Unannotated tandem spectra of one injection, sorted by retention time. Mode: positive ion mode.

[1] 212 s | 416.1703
mz 51.0072 intensity 6
mz 71.0879 intensity 6
mz 82.0274 intensity 6
mz 85.1042 intensity 6
mz 89.8782 intensity 6
mz 98.9776 intensity 24
mz 99.1147 intensity 6
mz 112.0459 intensity 12
mz 129.0566 intensity 18
mz 136.0639 intensity 100
mz 152.0622 intensity 18
mz 178.0734 intensity 12
mz 217.0901 intensity 30
mz 240.9731 intensity 12
mz 247.1004 intensity 18
mz 256.9727 intensity 32
mz 257.9762 intensity 12
mz 265.1150 intensity 76

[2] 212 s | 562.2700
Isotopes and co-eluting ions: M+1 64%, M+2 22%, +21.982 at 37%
mz 71.9484 intensity 17
mz 136.0721 intensity 9
mz 136.9308 intensity 9
mz 137.9193 intensity 9
mz 149.0875 intensity 9
mz 150.8861 intensity 9
mz 157.9674 intensity 9
mz 162.1510 intensity 9
mz 178.0528 intensity 9
mz 191.1651 intensity 9
mz 202.9575 intensity 9
mz 265.1150 intensity 17
mz 316.2954 intensity 17
mz 457.2244 intensity 86
mz 475.2335 intensity 100
mz 496.8587 intensity 17
mz 501.9717 intensity 17
mz 562.2758 intensity 17

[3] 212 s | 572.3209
mz 133.0918 intensity 9
mz 135.1262 intensity 18
mz 142.9672 intensity 9
mz 150.9758 intensity 9
mz 172.9165 intensity 9
mz 173.1013 intensity 9
mz 174.0438 intensity 9
mz 174.1791 intensity 9
mz 205.1316 intensity 18
mz 243.0939 intensity 9
mz 246.7780 intensity 9
mz 258.9341 intensity 9
mz 261.9074 intensity 9
mz 264.9159 intensity 9
mz 268.2062 intensity 9
mz 298.9540 intensity 18
mz 387.3073 intensity 100
mz 503.8532 intensity 18

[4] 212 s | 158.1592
mz 40.9740 intensity 17
mz 42.0369 intensity 20
mz 56.9684 intensity 20
mz 57.0724 intensity 40
mz 57.9367 intensity 20
mz 58.0672 intensity 60
mz 70.0726 intensity 20
mz 72.0808 intensity 20
mz 75.1007 intensity 17
mz 81.0731 intensity 20
mz 81.9969 intensity 17
mz 85.0666 intensity 20
mz 87.9751 intensity 20
mz 98.9804 intensity 100
mz 99.9785 intensity 20
mz 115.0665 intensity 17
mz 116.0243 intensity 17
mz 127.1257 intensity 20

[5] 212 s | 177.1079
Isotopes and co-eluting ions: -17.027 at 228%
mz 54.9854 intensity 13
mz 67.0173 intensity 13
mz 77.0386 intensity 13
mz 80.0501 intensity 26
mz 85.9568 intensity 13
mz 114.0527 intensity 13
mz 115.0575 intensity 65
mz 116.0531 intensity 13
mz 117.0590 intensity 26
mz 117.9273 intensity 13
mz 118.0693 intensity 13
mz 121.0767 intensity 13
mz 126.9768 intensity 13
mz 130.0644 intensity 13
mz 132.0869 intensity 100
mz 134.1022 intensity 52
mz 142.0730 intensity 26
mz 160.0817 intensity 89

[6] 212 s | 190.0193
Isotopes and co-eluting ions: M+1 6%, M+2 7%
mz 41.0073 intensity 50
mz 55.0552 intensity 100
mz 58.9131 intensity 50
mz 65.0406 intensity 50
mz 67.9988 intensity 50
mz 72.0796 intensity 50
mz 74.0461 intensity 50
mz 84.0818 intensity 100
mz 88.0476 intensity 50
mz 91.0585 intensity 50
mz 92.0509 intensity 50
mz 98.9749 intensity 50
mz 105.9328 intensity 50
mz 117.0696 intensity 50
mz 118.0708 intensity 100
mz 121.0427 intensity 50
mz 161.0737 intensity 100
mz 172.0656 intensity 100

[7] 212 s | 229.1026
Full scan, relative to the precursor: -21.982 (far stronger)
mz 46.0244 intensity 21
mz 50.9330 intensity 21
mz 55.0563 intensity 25
mz 64.9670 intensity 25
mz 65.9710 intensity 25
mz 77.0571 intensity 25
mz 84.0779 intensity 25
mz 87.9053 intensity 25
mz 98.9735 intensity 25
mz 123.9278 intensity 25
mz 127.9160 intensity 25
mz 146.9196 intensity 100
mz 152.0588 intensity 50
mz 155.0507 intensity 25
mz 162.1689 intensity 21
mz 163.0865 intensity 21
mz 168.9953 intensity 25
mz 190.1057 intensity 25

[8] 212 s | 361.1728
mz 80.0652 intensity 6
mz 96.8929 intensity 12
mz 98.9804 intensity 6
mz 112.0281 intensity 6
mz 121.1061 intensity 6
mz 138.8948 intensity 6
mz 140.1298 intensity 6
mz 145.0924 intensity 6
mz 162.7941 intensity 6
mz 164.8790 intensity 6
mz 165.8585 intensity 6
mz 174.0438 intensity 100
mz 181.0451 intensity 12
mz 184.1196 intensity 6
mz 210.1253 intensity 12
mz 215.9632 intensity 12
mz 241.0255 intensity 12
mz 324.6936 intensity 12

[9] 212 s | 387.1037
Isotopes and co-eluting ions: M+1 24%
mz 70.0126 intensity 25
mz 71.0880 intensity 50
mz 95.0179 intensity 25
mz 98.8630 intensity 25
mz 109.1037 intensity 25
mz 113.9357 intensity 25
mz 136.0672 intensity 100
mz 146.8940 intensity 25
mz 147.1820 intensity 25
mz 161.2039 intensity 25
mz 168.1414 intensity 25
mz 171.7966 intensity 25
mz 174.0512 intensity 50
mz 175.0372 intensity 25
mz 178.0810 intensity 25
mz 188.0245 intensity 50
mz 192.1828 intensity 25
mz 210.1111 intensity 50

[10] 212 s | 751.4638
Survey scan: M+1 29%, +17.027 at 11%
mz 101.9100 intensity 10
mz 125.9337 intensity 10
mz 184.0776 intensity 57
mz 189.9992 intensity 5
mz 195.0653 intensity 5
mz 199.8621 intensity 5
mz 202.0216 intensity 5
mz 206.7572 intensity 5
mz 215.7567 intensity 5
mz 217.1026 intensity 5
mz 219.9676 intensity 5
mz 326.2300 intensity 10
mz 362.1624 intensity 10
mz 611.2214 intensity 10
mz 664.4426 intensity 10
mz 673.4825 intensity 24
mz 707.4992 intensity 10
mz 751.4683 intensity 100

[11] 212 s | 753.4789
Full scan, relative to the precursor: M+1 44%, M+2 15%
mz 157.1172 intensity 2
mz 168.0648 intensity 2
mz 179.9519 intensity 2
mz 184.0833 intensity 40
mz 193.2090 intensity 2
mz 193.9774 intensity 2
mz 293.2854 intensity 2
mz 295.1657 intensity 2
mz 297.8349 intensity 2
mz 507.7537 intensity 4
mz 616.4269 intensity 4
mz 666.4728 intensity 4
mz 673.4789 intensity 4
mz 675.5046 intensity 24
mz 709.4968 intensity 15
mz 751.1485 intensity 4
mz 751.4760 intensity 8
mz 753.4883 intensity 100

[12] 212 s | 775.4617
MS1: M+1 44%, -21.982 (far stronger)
mz 162.1689 intensity 14
mz 166.9390 intensity 14
mz 167.1315 intensity 14
mz 173.8696 intensity 14
mz 177.1202 intensity 14
mz 180.0575 intensity 14
mz 183.2035 intensity 14
mz 184.0738 intensity 42
mz 215.0781 intensity 14
mz 220.2365 intensity 14
mz 232.1373 intensity 14
mz 328.3632 intensity 14
mz 638.4169 intensity 28
mz 675.5009 intensity 28
mz 697.4756 intensity 42
mz 709.4856 intensity 28
mz 753.4960 intensity 70
mz 775.4538 intensity 100

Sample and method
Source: Homo sapiens
MS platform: ABI Sciex 6600 TripleTOF
Preparation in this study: Cells extracted with acetonitrile:methanol:water 2:2:1 with labeled internal standards, homogenized, sonicated, dried, reconstituted in 50% acetonitrile; HILIC (BEH Amide) UPLC with TripleTOF 6600 IDA, positive mode.
Genotype: wild type
Material: breast cancer cells
Strain: MCF-7
This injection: chromatography: Reversed phase; ACQUITY UPLC BEH Amide (100 x 2.1mm,1.7um)
Dataset: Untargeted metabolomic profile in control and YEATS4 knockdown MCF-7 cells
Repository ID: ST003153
